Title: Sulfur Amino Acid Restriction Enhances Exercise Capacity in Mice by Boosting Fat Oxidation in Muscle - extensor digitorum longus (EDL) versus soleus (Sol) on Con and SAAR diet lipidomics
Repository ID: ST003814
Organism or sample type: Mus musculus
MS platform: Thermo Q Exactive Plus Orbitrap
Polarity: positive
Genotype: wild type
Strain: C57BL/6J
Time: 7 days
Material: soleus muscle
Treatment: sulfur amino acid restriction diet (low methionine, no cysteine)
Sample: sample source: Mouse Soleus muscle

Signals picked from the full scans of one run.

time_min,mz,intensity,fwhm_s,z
16.08,846.728,2.4e5,48,1
16.08,832.662,2.4e5,10,1
16.08,445.367,2.3e5,21,-
16.08,860.744,2.0e5,48,1
16.08,722.749,1.8e5,11,-
16.08,692.582,1.7e5,10,-
16.11,601.519,1.8e6,13,1
16.11,650.535,1.6e6,17,1
16.11,736.765,9.1e5,11,1
16.11,429.372,7.7e5,22,-
16.11,750.780,5.1e5,11,1
16.11,964.908,3.4e5,208,-
16.11,774.599,3.2e5,8,1
16.11,483.271,2.4e5,95,-
16.11,775.319,2.3e5,153,-
16.11,564.497,2.2e5,8,-
16.11,919.879,1.9e5,13,-
16.11,563.503,1.7e5,13,-
16.11,645.654,1.7e5,11,-
16.13,670.337,6.6e5,147,-
16.13,823.665,5.6e5,11,1
16.13,523.435,4.7e5,8,-
16.16,628.493,2.5e5,8,-
16.16,734.774,2.1e5,11,-
16.16,827.698,1.8e5,11,-
16.16,259.169,1.7e5,17,-
16.18,939.848,1.4e6,13,1
16.18,947.910,1.1e6,11,1
16.18,664.695,9.3e5,10,1
16.18,647.669,3.2e5,10,-
16.20,624.555,9.2e5,14,1
16.20,686.571,4.9e5,18,1
16.20,728.701,2.8e5,67,-
16.20,711.380,2.6e5,13,-
16.20,423.213,2.4e5,165,-
16.20,742.618,2.2e5,13,-
16.20,553.497,2.1e5,11,-
16.23,742.718,1.4e6,14,1
16.23,768.733,6.5e5,14,1
16.23,806.604,2.7e5,15,1
16.23,838.675,2.2e5,11,1
16.25,520.472,9.5e5,8,1
16.25,698.254,4.8e5,8,1
16.25,714.685,3.6e5,14,1
16.25,594.581,3.6e5,10,1
16.25,691.610,1.9e5,11,-
16.27,742.588,6.9e5,8,1
16.27,569.514,6.8e5,11,1
16.27,788.639,3.9e5,11,1
16.27,614.571,3.6e5,8,1
16.27,642.306,2.7e5,200,-
16.27,597.428,2.0e5,8,-
16.27,656.619,1.7e5,10,-
16.30,600.519,8.5e5,11,-
16.30,668.617,8.4e5,22,-
16.30,756.634,6.4e5,11,1
16.30,386.341,5.7e5,10,1
16.30,524.540,3.7e5,17,1
16.30,691.484,3.1e5,8,1
16.30,984.905,2.7e5,8,1
16.30,638.535,2.1e5,11,-
16.30,642.601,1.8e5,31,-
16.30,566.551,1.8e5,10,-
16.32,593.467,1.1e6,10,1
16.32,507.513,6.4e5,15,1
16.32,965.864,4.8e5,11,1
16.32,761.589,3.5e5,11,1
16.32,680.571,2.6e5,7,-
16.34,508.414,3.4e5,8,-
16.37,486.394,1.3e6,8,1
16.37,738.623,3.3e5,14,-
16.37,413.265,3.1e5,90,-
16.37,491.409,2.3e5,13,-
16.37,547.472,2.1e5,20,-
16.37,698.593,1.9e5,13,-
16.39,873.266,4.0e5,10,1
16.39,441.224,3.8e5,186,1
16.39,860.271,3.2e5,8,1
16.39,668.581,2.8e5,8,-
16.39,365.105,2.6e5,94,-
16.39,932.864,2.2e5,10,1
16.41,640.587,1.4e6,8,1
16.41,897.266,5.7e5,8,1
16.41,735.436,5.7e5,14,1
16.41,682.635,4.6e5,10,1
16.41,911.282,3.7e5,10,1
16.41,888.302,3.5e5,8,1
16.41,633.485,3.4e5,10,1
16.41,902.318,2.2e5,10,1
16.41,654.602,2.0e5,11,-
16.41,777.467,1.8e5,7,-
16.44,696.613,3.3e5,11,1
16.44,650.571,2.9e5,13,1
16.44,620.596,2.3e5,13,-
16.44,682.597,2.2e5,11,-
16.44,654.567,2.0e5,6,-
16.44,631.490,1.8e5,7,-
16.46,837.680,1.2e6,10,1
16.46,521.529,5.5e5,21,1
16.46,538.555,3.3e5,28,1
16.46,782.649,2.3e5,13,-
16.46,790.703,2.1e5,87,-
16.48,627.451,7.1e5,8,1
16.48,564.498,5.5e5,13,1
16.48,642.545,2.3e5,7,-
16.48,634.576,2.0e5,14,-
16.48,720.519,2.0e5,7,-
16.48,664.550,2.0e5,18,-
16.51,392.287,1.3e6,232,-
16.51,828.691,1.1e6,10,1
16.51,792.628,1.1e6,10,1
16.51,850.673,4.8e5,11,1
16.51,572.448,2.8e5,29,1
16.51,810.680,2.3e5,7,-
16.53,646.612,1.1e6,10,1
16.53,490.388,4.0e5,80,-
16.53,628.602,3.4e5,8,-
16.53,667.661,2.7e5,208,-
16.53,712.608,1.8e5,38,-
16.53,596.597,1.8e5,32,-
16.55,730.351,1.6e6,11,1
16.55,720.649,1.1e6,11,1
16.55,621.545,8.8e5,11,1
16.55,708.649,4.2e5,13,1
16.55,659.500,2.1e5,13,-
16.55,366.372,2.0e5,203,-
16.55,576.477,1.7e5,15,-
16.58,807.474,1.1e6,10,1
16.58,666.602,1.0e6,14,-
16.58,764.638,9.4e5,14,1
16.58,555.889,3.6e5,144,-
16.58,691.527,3.3e5,8,1
16.58,692.703,2.2e5,10,-
16.58,436.341,1.9e5,115,-
16.60,680.702,1.7e6,11,1
16.60,694.718,1.1e6,10,1
16.60,600.556,3.0e5,18,-
16.60,667.690,2.9e5,18,-
16.60,447.346,2.0e5,193,-
16.60,694.598,1.7e5,11,-
16.60,700.551,1.7e5,7,-
16.62,735.813,2.5e5,43,-
16.62,772.644,2.1e5,8,-
16.65,667.526,1.5e6,8,1
16.65,947.910,1.4e6,13,1
16.65,722.629,1.3e6,13,1
16.65,341.304,7.4e5,10,1
16.65,657.506,6.8e5,10,1
16.65,734.628,6.7e5,20,1
16.65,680.582,5.3e5,8,1
16.65,708.612,5.0e5,13,1
16.65,736.645,4.5e5,10,1
16.65,744.649,3.3e5,7,-
16.65,690.603,2.7e5,7,-
16.65,337.273,2.7e5,14,-
16.65,565.518,1.8e5,27,-
16.67,535.883,5.1e5,182,-
16.67,645.545,3.2e5,8,1
16.67,567.477,2.6e5,10,-
16.67,736.751,1.9e5,8,-
16.69,790.654,1.1e6,13,1
16.69,812.696,9.0e5,10,1
16.69,834.678,4.7e5,10,1
16.69,595.650,4.2e5,8,1
16.69,844.678,2.8e5,13,1
16.69,462.430,2.1e5,8,-
16.72,384.325,8.0e5,144,-
16.72,806.620,7.8e5,11,1
16.72,719.515,7.0e5,11,1
16.72,896.688,6.6e5,10,1
16.72,809.583,6.4e5,10,1
16.72,820.635,5.4e5,11,1
16.72,910.704,4.3e5,8,1
16.72,772.273,3.2e5,11,1
16.72,776.784,2.0e5,15,1
16.72,571.354,1.7e5,8,-
16.74,688.587,6.1e5,11,1
16.74,626.571,5.9e5,15,1
16.74,984.905,4.2e5,10,1
16.74,669.543,3.5e5,14,-
16.74,846.862,2.2e5,15,-
16.74,508.517,2.0e5,8,-
16.74,826.610,1.9e5,6,-
16.74,523.508,1.9e5,45,-
16.76,734.810,4.5e5,48,-
16.76,962.321,4.3e5,8,1
16.76,817.716,2.0e5,11,-
16.76,974.947,1.9e5,39,-
16.79,971.285,6.9e5,8,1
16.79,760.644,6.9e5,21,1
16.79,947.285,4.7e5,8,1
16.79,640.550,4.3e5,11,1
16.79,976.337,3.6e5,7,1
16.79,595.941,3.5e5,175,-
16.79,985.300,3.1e5,8,1
16.79,707.189,3.1e5,10,-
16.79,784.313,2.9e5,13,1
16.79,829.714,2.7e5,11,-
16.79,934.290,2.7e5,8,1
16.79,634.613,2.1e5,15,-
